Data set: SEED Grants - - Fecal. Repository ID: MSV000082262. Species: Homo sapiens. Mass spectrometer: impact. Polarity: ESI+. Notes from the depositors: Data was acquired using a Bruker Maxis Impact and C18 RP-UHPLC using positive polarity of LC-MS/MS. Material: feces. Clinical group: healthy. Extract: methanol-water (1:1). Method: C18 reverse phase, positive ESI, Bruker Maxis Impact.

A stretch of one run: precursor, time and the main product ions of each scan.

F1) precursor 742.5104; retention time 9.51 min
high | 742.509
mid | 739.575
low | 117.093, 226.955, 233.178, 389.257, 447.303, 505.338, 621.423, 679.473, 719.505, 737.517, 740.529, 740.584

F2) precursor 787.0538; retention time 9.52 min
high | 787.055
mid | 757.533, 758.035, 783.607, 784.614
low | 175.137, 186.125, 226.957, 447.301, 756.513, 757.019, 758.531, 784.543, 785.446

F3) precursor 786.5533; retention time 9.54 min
high | 786.554
low | 117.093, 389.258, 447.302, 505.335, 534.861, 563.387, 621.422, 757.025, 757.532, 758.036, 783.605, 784.541, 784.612

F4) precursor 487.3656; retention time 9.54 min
high | 487.369
mid | 158.966, 485.353
low | 216.925, 226.956, 240.923, 375.215

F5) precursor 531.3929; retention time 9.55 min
high | 531.394
mid | 529.375
low | 158.969, 226.952

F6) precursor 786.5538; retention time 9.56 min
high | 786.554
low | 117.092, 186.126, 389.255, 447.301, 505.340, 563.381, 621.423, 679.476, 783.606, 784.613

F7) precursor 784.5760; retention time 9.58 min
high | 117.093, 175.134, 186.126, 233.178, 389.258, 447.298, 505.344, 563.384, 621.429, 679.474, 680.473, 737.510, 781.589, 782.593

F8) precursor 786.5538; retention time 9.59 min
high | 786.554
low | 389.257, 447.301, 505.342, 563.389, 783.606

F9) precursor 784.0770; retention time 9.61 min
high | 117.092, 157.106, 175.134, 186.127, 233.178, 389.258, 447.300, 505.339, 563.386, 621.430, 622.429, 679.470, 737.515, 781.580

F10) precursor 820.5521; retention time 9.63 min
high | 786.554, 787.057, 787.556
mid | 788.059
low | 785.548, 788.560

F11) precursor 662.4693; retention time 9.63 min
high | 659.463, 659.960, 660.463, 662.467
mid | 158.969, 226.953, 233.079, 252.876, 320.875, 647.476, 660.951

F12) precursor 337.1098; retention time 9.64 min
high | 337.110
mid | 335.184

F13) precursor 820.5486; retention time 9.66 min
high | 786.554, 787.055, 787.558
mid | 785.548, 786.044, 788.060
low | 788.557, 817.571

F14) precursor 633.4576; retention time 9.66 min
high | 211.097, 226.954, 633.457
mid | 90.977, 158.967, 445.353, 630.445, 630.507, 631.455
low | 212.102, 322.871, 337.108, 446.361

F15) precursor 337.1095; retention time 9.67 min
high | 337.109
mid | 335.186

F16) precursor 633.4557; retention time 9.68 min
high | 211.097, 226.954, 633.456
mid | 90.978, 158.966, 445.351, 631.457
low | 212.103, 349.208, 362.932, 365.141, 390.855, 446.352, 630.425

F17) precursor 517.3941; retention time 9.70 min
high | 233.118, 517.395
mid | 158.967, 234.120, 235.135, 515.378
low | 226.956, 251.131

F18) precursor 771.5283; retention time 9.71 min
high | 771.530
mid | 226.955
low | 115.077, 117.092, 158.967, 362.934, 389.255, 447.297, 505.345, 563.394, 769.444, 769.535, 769.584, 769.945

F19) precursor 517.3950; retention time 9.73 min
high | 233.119, 517.388
mid | 158.966, 184.892, 234.120, 235.133
low | 90.978, 226.956, 515.379

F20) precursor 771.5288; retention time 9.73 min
high | 771.531
mid | 226.954
low | 158.965, 362.934, 505.346, 563.389, 621.421, 749.042, 749.525, 768.525, 769.452, 769.536, 769.587, 769.942

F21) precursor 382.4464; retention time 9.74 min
high | 382.447
low | 107.969

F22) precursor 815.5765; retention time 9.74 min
high | 815.575
low | 117.093, 505.341, 563.383, 621.433, 634.592, 785.550, 786.556, 787.054, 812.562, 813.477, 813.551, 813.611, 813.968

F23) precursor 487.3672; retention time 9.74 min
high | 487.370
mid | 90.979, 158.966, 216.926, 226.953, 485.351
low | 80.949, 222.910, 240.925

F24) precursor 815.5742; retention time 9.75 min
high | 815.575
low | 117.092, 226.954, 389.255, 447.305, 505.346, 563.385, 621.430, 679.469, 737.508, 786.557, 787.056, 813.462, 813.626

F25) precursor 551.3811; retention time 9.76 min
high | 551.380
mid | 265.144, 548.404, 549.414
low | 322.871, 549.341

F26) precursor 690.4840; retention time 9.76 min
high | 690.484
mid | 158.970, 216.925, 226.954, 687.479, 687.547, 688.516
low | 267.125, 625.430

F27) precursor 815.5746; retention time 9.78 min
high | 815.575
low | 117.093, 175.135, 389.259, 447.299, 505.342, 563.389, 621.429

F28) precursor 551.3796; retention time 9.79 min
high | 551.379
low | 90.978, 240.920, 265.144, 389.255, 447.297, 525.365, 548.405, 549.386

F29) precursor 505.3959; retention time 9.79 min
high | 505.396
mid | 184.892, 252.879, 371.167, 503.362
low | 502.360

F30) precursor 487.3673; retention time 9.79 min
high | 487.367
mid | 216.927, 226.954, 240.922, 485.354
low | 90.977, 158.967, 217.086
